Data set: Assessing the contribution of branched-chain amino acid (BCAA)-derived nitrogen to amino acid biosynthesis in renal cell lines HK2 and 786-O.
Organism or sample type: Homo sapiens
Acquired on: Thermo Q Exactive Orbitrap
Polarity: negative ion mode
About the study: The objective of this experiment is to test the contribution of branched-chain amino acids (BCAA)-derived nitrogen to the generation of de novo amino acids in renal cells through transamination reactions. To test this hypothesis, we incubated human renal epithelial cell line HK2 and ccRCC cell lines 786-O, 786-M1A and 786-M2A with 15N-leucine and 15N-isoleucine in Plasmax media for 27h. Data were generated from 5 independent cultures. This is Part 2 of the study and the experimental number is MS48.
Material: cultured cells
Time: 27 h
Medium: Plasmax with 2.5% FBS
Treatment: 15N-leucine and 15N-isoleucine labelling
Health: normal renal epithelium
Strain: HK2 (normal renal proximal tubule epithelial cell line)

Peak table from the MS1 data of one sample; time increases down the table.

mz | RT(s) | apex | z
286.911 | 709 | 6.1e4 | -
635.120 | 709 | 5.7e4 | -
391.907 | 709 | 5.6e4 | -
76.970 | 710 | 3.3e5 | -
156.942 | 710 | 2.7e5 | -
162.959 | 710 | 2.2e5 | -
292.891 | 710 | 1.3e5 | -
274.880 | 710 | 8.4e4 | -
270.888 | 710 | 5.5e4 | -
146.965 | 712 | 3.1e5 | -
228.931 | 712 | 2.6e5 | -
142.917 | 712 | 9.9e4 | -
140.919 | 712 | 9.9e4 | -
114.934 | 712 | 8.4e4 | -
93.019 | 712 | 5.5e4 | -
222.914 | 713 | 1.7e5 | -
184.967 | 713 | 1.6e5 | -
294.903 | 713 | 1.2e5 | -
262.906 | 713 | 9.3e4 | -
400.866 | 713 | 7.8e4 | -
377.022 | 713 | 6.5e4 | -
231.027 | 713 | 6.2e4 | -
312.913 | 713 | 5.9e4 | -
121.029 | 714 | 8.0e5 | -
125.900 | 714 | 2.3e5 | -
334.895 | 714 | 1.5e5 | -
328.878 | 714 | 9.4e4 | -
394.849 | 714 | 9.2e4 | -
91.040 | 714 | 8.3e4 | -
206.949 | 714 | 7.7e4 | -
355.040 | 715 | 2.0e5 | -
188.939 | 715 | 1.2e5 | -
132.989 | 715 | 1.1e5 | -
112.051 | 717 | 3.6e5 | -
122.967 | 717 | 1.7e5 | -
132.971 | 717 | 1.4e5 | -
133.001 | 717 | 1.3e5 | -
94.993 | 717 | 1.3e5 | -
114.999 | 717 | 1.1e5 | -
194.988 | 717 | 7.6e4 | -
258.920 | 717 | 6.8e4 | -
266.087 | 717 | 6.7e4 | -
236.987 | 718 | 3.9e5 | -
217.991 | 718 | 3.7e5 | -
80.011 | 718 | 2.7e5 | -
166.957 | 718 | 1.2e5 | -
115.007 | 718 | 1.0e5 | -
267.957 | 718 | 7.3e4 | -
154.996 | 719 | 2.9e5 | -
384.956 | 719 | 2.1e5 | -
157.086 | 719 | 1.5e5 | -
223.027 | 719 | 1.2e5 | -
161.993 | 719 | 9.2e4 | -
235.991 | 719 | 8.5e4 | -
84.009 | 720 | 6.1e5 | -
87.008 | 720 | 2.3e5 | -
261.108 | 720 | 1.7e5 | -
125.097 | 720 | 8.6e4 | -
215.936 | 722 | 2.7e5 | -
224.915 | 722 | 1.3e5 | -
314.964 | 722 | 9.0e4 | -
134.961 | 722 | 7.9e4 | -
308.991 | 723 | 6.7e5 | -
274.024 | 723 | 4.3e5 | -
232.939 | 723 | 3.4e5 | -
115.920 | 723 | 1.6e5 | -
252.972 | 723 | 9.9e4 | -
272.946 | 724 | 2.6e5 | -
172.024 | 724 | 1.7e5 | -
259.970 | 724 | 1.4e5 | -
185.081 | 724 | 8.4e4 | -
221.946 | 724 | 8.3e4 | -
254.936 | 724 | 7.6e4 | -
116.071 | 724 | 7.1e4 | -
326.988 | 725 | 1.1e5 | -
357.946 | 725 | 8.3e4 | -
194.996 | 725 | 7.0e4 | -
455.923 | 725 | 5.5e4 | -
238.976 | 727 | 3.5e5 | -
259.021 | 727 | 3.3e5 | -
152.986 | 727 | 2.3e5 | -
249.170 | 727 | 1.4e5 | -
216.980 | 727 | 8.6e4 | -
124.001 | 727 | 5.5e4 | -
180.899 | 728 | 1.4e5 | -
196.928 | 728 | 6.5e4 | -
152.035 | 729 | 2.5e5 | -
135.970 | 729 | 1.1e5 | -
121.029 | 730 | 7.2e5 | -
237.988 | 730 | 6.3e5 | -
319.036 | 730 | 2.5e5 | -
96.996 | 730 | 2.0e5 | -
523.997 | 730 | 1.8e5 | -
171.847 | 730 | 1.3e5 | -
135.944 | 730 | 1.3e5 | -
96.942 | 730 | 1.1e5 | -
221.149 | 730 | 1.1e5 | -
212.889 | 730 | 9.4e4 | -
216.915 | 730 | 9.4e4 | -
177.091 | 730 | 8.6e4 | -
194.954 | 732 | 4.3e5 | -
136.949 | 732 | 2.5e5 | -
176.942 | 732 | 2.0e5 | -
256.917 | 732 | 1.4e5 | -
201.975 | 732 | 1.1e5 | -
294.905 | 732 | 8.8e4 | -
356.998 | 733 | 1.5e5 | -
336.875 | 733 | 1.3e5 | -
200.942 | 733 | 1.1e5 | -
280.034 | 733 | 1.1e5 | -
176.950 | 733 | 8.2e4 | -
474.811 | 734 | 2.5e5 | -
316.868 | 734 | 1.3e5 | -
196.890 | 734 | 9.6e4 | -
232.901 | 734 | 8.3e4 | -
194.912 | 734 | 5.9e4 | -
94.982 | 734 | 5.5e4 | -
198.917 | 736 | 7.7e5 | -
394.845 | 736 | 5.5e5 | -
427.017 | 736 | 3.7e5 | -
330.869 | 736 | 2.3e5 | -
189.051 | 736 | 2.2e5 | -
586.852 | 736 | 1.8e5 | -
315.878 | 736 | 1.5e5 | -
189.003 | 736 | 1.5e5 | -
272.923 | 736 | 1.1e5 | -
398.885 | 736 | 1.0e5 | -
454.812 | 736 | 9.9e4 | -
325.873 | 736 | 9.8e4 | -
237.901 | 736 | 9.3e4 | -
316.876 | 736 | 7.8e4 | -
96.891 | 736 | 5.9e4 | -
610.798 | 737 | 5.8e5 | -
510.858 | 737 | 5.4e5 | -
175.946 | 737 | 3.1e5 | -
432.855 | 737 | 2.2e5 | -
352.889 | 737 | 1.9e5 | -
454.837 | 737 | 1.9e5 | -
652.754 | 737 | 1.4e5 | -
149.096 | 737 | 1.2e5 | -
526.822 | 737 | 1.2e5 | -
78.952 | 737 | 7.4e4 | -
176.927 | 738 | 4.8e5 | -
255.912 | 738 | 3.3e5 | -
534.803 | 738 | 2.8e5 | -
608.835 | 738 | 2.3e5 | -
219.170 | 738 | 1.6e5 | -
624.800 | 738 | 1.1e5 | -
132.946 | 738 | 1.0e5 | -
140.976 | 738 | 8.5e4 | -
281.248 | 738 | 8.2e4 | -
554.776 | 738 | 8.0e4 | -
316.908 | 738 | 8.0e4 | -
444.828 | 738 | 5.3e4 | -
178.939 | 739 | 5.9e5 | -
252.923 | 739 | 3.9e5 | -
232.893 | 739 | 3.2e5 | -
234.913 | 739 | 3.1e5 | -
308.056 | 739 | 2.5e5 | -
256.909 | 739 | 2.4e5 | -
356.860 | 739 | 2.2e5 | -
436.826 | 739 | 1.5e5 | -
207.102 | 739 | 1.3e5 | -
364.943 | 739 | 1.2e5 | -
156.936 | 739 | 1.2e5 | -
374.846 | 739 | 1.1e5 | -
296.894 | 739 | 6.5e4 | -
488.876 | 741 | 5.3e5 | -
238.910 | 741 | 1.5e5 | -
296.868 | 741 | 1.4e5 | -
572.787 | 741 | 9.4e4 | -
194.932 | 741 | 9.0e4 | -
78.954 | 741 | 8.4e4 | -
535.035 | 742 | 2.6e5 | -
632.780 | 742 | 1.4e5 | -
214.882 | 742 | 1.2e5 | -
332.890 | 742 | 1.1e5 | -
220.899 | 742 | 1.1e5 | -
213.078 | 742 | 1.0e5 | -
176.950 | 742 | 1.0e5 | -
406.033 | 742 | 8.3e4 | -
180.951 | 743 | 4.7e5 | -
185.901 | 743 | 1.5e5 | -
99.045 | 743 | 1.5e5 | -
335.878 | 743 | 1.4e5 | -
335.100 | 743 | 9.5e4 | -
241.011 | 743 | 9.4e4 | -
219.102 | 743 | 8.3e4 | -
266.967 | 744 | 5.1e5 | -
276.894 | 744 | 1.7e5 | -
127.076 | 744 | 1.4e5 | -
706.810 | 744 | 1.4e5 | -
141.092 | 744 | 1.2e5 | -
392.857 | 744 | 1.1e5 | -
176.913 | 744 | 8.5e4 | -
363.124 | 744 | 7.6e4 | -
84.009 | 746 | 7.2e5 | -
96.979 | 746 | 6.1e5 | -
194.973 | 746 | 2.4e5 | -
194.920 | 746 | 1.8e5 | -
176.959 | 746 | 1.4e5 | -
414.885 | 746 | 7.2e4 | -
121.029 | 747 | 6.6e5 | -
402.994 | 747 | 6.3e5 | -
96.979 | 747 | 5.3e5 | -
289.032 | 747 | 1.9e5 | -
107.050 | 747 | 1.4e5 | -
135.970 | 747 | 1.3e5 | -
428.845 | 747 | 1.3e5 | -
652.798 | 747 | 1.1e5 | -
654.761 | 747 | 9.4e4 | -
218.932 | 747 | 7.7e4 | -
282.019 | 748 | 5.0e5 | 2
685.005 | 748 | 2.0e5 | -
125.900 | 748 | 1.9e5 | -
163.061 | 748 | 1.4e5 | -
338.988 | 748 | 1.2e5 | -
176.961 | 748 | 1.1e5 | -
663.022 | 748 | 1.0e5 | -
387.009 | 748 | 8.3e4 | -
133.027 | 748 | 7.3e4 | -
175.035 | 749 | 4.5e5 | -
587.028 | 749 | 2.9e5 | -
146.024 | 749 | 2.4e5 | -
176.032 | 749 | 1.3e5 | -
111.020 | 749 | 1.0e5 | -
96.984 | 749 | 9.0e4 | -
94.030 | 749 | 8.4e4 | -
187.900 | 749 | 8.3e4 | -
264.159 | 749 | 7.5e4 | -
199.133 | 749 | 7.5e4 | -
132.030 | 751 | 3.8e5 | -
403.992 | 751 | 7.5e4 | -
96.943 | 752 | 1.4e5 | -
114.936 | 752 | 1.2e5 | -
95.976 | 752 | 1.1e5 | -
116.035 | 752 | 1.1e5 | -
284.267 | 752 | 6.2e4 | -
194.966 | 752 | 5.9e4 | -
98.956 | 753 | 7.0e5 | -
129.092 | 753 | 4.8e5 | -
292.915 | 753 | 2.5e5 | -
194.081 | 753 | 1.0e5 | -
155.107 | 753 | 9.1e4 | -
222.764 | 753 | 8.7e4 | -
96.996 | 753 | 7.7e4 | -
125.899 | 754 | 1.8e5 | -
289.114 | 754 | 1.3e5 | -
156.004 | 754 | 9.9e4 | -
196.928 | 754 | 9.9e4 | -
155.071 | 756 | 7.2e4 | -
112.015 | 756 | 6.9e4 | -
362.050 | 756 | 5.8e4 | -
168.981 | 757 | 4.1e5 | -
149.008 | 757 | 1.6e5 | -
158.126 | 757 | 1.4e5 | -
374.846 | 757 | 9.2e4 | -
409.144 | 757 | 5.8e4 | -
244.170 | 757 | 5.7e4 | -
244.058 | 757 | 5.5e4 | -
121.029 | 758 | 7.4e5 | -
532.840 | 758 | 3.2e5 | -
536.067 | 758 | 2.0e5 | -
728.793 | 758 | 1.2e5 | -
219.163 | 758 | 9.0e4 | -
184.001 | 758 | 8.9e4 | -
118.998 | 758 | 7.0e4 | -
630.817 | 759 | 2.4e5 | -
271.999 | 759 | 1.1e5 | -
382.549 | 759 | 1.1e5 | 2
196.940 | 759 | 8.6e4 | -
312.890 | 759 | 7.0e4 | -
108.021 | 759 | 5.4e4 | -
434.863 | 761 | 2.4e5 | -
403.554 | 761 | 1.1e5 | 2
110.975 | 761 | 9.4e4 | -
631.797 | 761 | 8.4e4 | -
159.066 | 761 | 6.2e4 | -
96.973 | 762 | 4.2e5 | -
425.080 | 762 | 2.1e5 | -
194.919 | 762 | 1.1e5 | -
180.882 | 762 | 5.9e4 | -
98.955 | 763 | 8.6e5 | -
138.019 | 763 | 6.6e5 | 1
200.985 | 763 | 1.4e5 | -
679.803 | 763 | 7.7e4 | -
691.776 | 763 | 6.8e4 | -
251.148 | 763 | 6.2e4 | -
548.805 | 763 | 5.9e4 | -
196.932 | 764 | 2.3e5 | -
294.871 | 764 | 1.8e5 | -
96.957 | 764 | 1.7e5 | -
196.884 | 764 | 1.3e5 | -
78.956 | 764 | 8.1e4 | -
110.024 | 764 | 7.7e4 | -
96.984 | 764 | 7.4e4 | -
195.936 | 764 | 6.2e4 | -
142.050 | 766 | 1.1e5 | -
234.157 | 766 | 1.0e5 | -
112.985 | 766 | 9.5e4 | -
213.185 | 766 | 8.1e4 | -
94.992 | 766 | 7.9e4 | -
172.142 | 766 | 7.7e4 | -
356.989 | 766 | 7.1e4 | -
259.021 | 767 | 4.3e5 | -
275.088 | 767 | 2.6e5 | -
125.900 | 767 | 2.3e5 | -
80.965 | 767 | 2.0e5 | -
276.084 | 767 | 9.5e4 | -
356.998 | 768 | 1.3e5 | -
194.955 | 768 | 1.1e5 | -
114.936 | 768 | 1.0e5 | -
642.788 | 768 | 7.8e4 | -
98.964 | 770 | 1.8e5 | -
742.065 | 770 | 8.2e4 | -
94.993 | 770 | 7.5e4 | -
286.069 | 771 | 3.5e5 | -
500.984 | 771 | 3.5e5 | 1
402.046 | 771 | 2.7e5 | 1
143.071 | 771 | 1.3e5 | -
146.045 | 771 | 1.2e5 | -
325.064 | 771 | 1.1e5 | -
461.025 | 771 | 6.3e4 | -
179.884 | 772 | 2.2e5 | -
403.007 | 772 | 1.9e5 | 1
96.950 | 772 | 9.0e4 | -
211.133 | 772 | 7.6e4 | -
166.957 | 772 | 7.1e4 | -
180.980 | 772 | 5.9e4 | -
646.781 | 772 | 5.3e4 | -
196.866 | 773 | 1.7e5 | -
196.886 | 773 | 1.0e5 | -
489.075 | 773 | 1.0e5 | -
265.147 | 773 | 1.0e5 | -
80.916 | 773 | 8.5e4 | -
153.071 | 773 | 6.3e4 | -
194.917 | 773 | 5.8e4 | -
176.889 | 775 | 1.2e5 | -
114.936 | 775 | 1.2e5 | -
198.898 | 776 | 2.7e5 | -
336.886 | 776 | 2.1e5 | -
652.799 | 776 | 1.4e5 | -
196.903 | 776 | 1.2e5 | -
155.107 | 776 | 7.6e4 | -
138.970 | 777 | 7.2e5 | -
198.892 | 777 | 5.5e5 | 1
88.988 | 777 | 4.4e5 | -
289.067 | 778 | 1.7e5 | -
127.897 | 778 | 1.2e5 | -
576.803 | 778 | 8.9e4 | -
403.990 | 778 | 7.0e4 | -
355.837 | 778 | 6.8e4 | -
402.994 | 780 | 4.6e5 | -
186.964 | 780 | 1.7e5 | -
207.014 | 780 | 1.6e5 | -
296.819 | 780 | 8.3e4 | -
145.050 | 780 | 7.8e4 | -
450.828 | 780 | 6.5e4 | -
387.043 | 780 | 5.7e4 | -
88.988 | 781 | 4.6e5 | -
96.979 | 781 | 2.3e5 | -
236.023 | 781 | 2.0e5 | -
456.845 | 781 | 1.2e5 | -
338.065 | 781 | 9.2e4 | -
674.779 | 781 | 8.2e4 | -
126.030 | 781 | 6.0e4 | -
380.938 | 781 | 5.8e4 | -
88.004 | 781 | 5.5e4 | -
354.837 | 782 | 3.4e5 | -
88.040 | 782 | 3.3e5 | -
554.822 | 782 | 1.5e5 | -
93.019 | 782 | 7.2e4 | -
219.208 | 782 | 6.1e4 | -
125.900 | 783 | 2.0e5 | -
212.834 | 783 | 7.3e4 | -
179.019 | 783 | 7.2e4 | -
133.086 | 783 | 6.5e4 | -
372.539 | 783 | 6.3e4 | -
414.804 | 783 | 5.5e4 | -
122.024 | 783 | 5.5e4 | -
371.537 | 785 | 4.5e5 | 2
282.961 | 785 | 4.2e5 | -
744.082 | 785 | 2.5e5 | 1
209.029 | 785 | 1.8e5 | -
158.009 | 785 | 9.8e4 | -
154.965 | 786 | 7.3e5 | -
138.019 | 786 | 6.4e5 | -
588.073 | 786 | 2.9e5 | 1
480.980 | 786 | 1.0e5 | -
185.988 | 786 | 9.7e4 | -
130.050 | 786 | 9.7e4 | -
370.977 | 786 | 5.7e4 | -
196.885 | 787 | 2.9e5 | -
284.910 | 787 | 2.7e5 | -
76.970 | 787 | 1.8e5 | -
275.088 | 787 | 8.1e4 | -
334.838 | 787 | 5.9e4 | -
195.936 | 787 | 5.7e4 | -
176.943 | 787 | 5.4e4 | -
282.952 | 789 | 7.9e5 | -
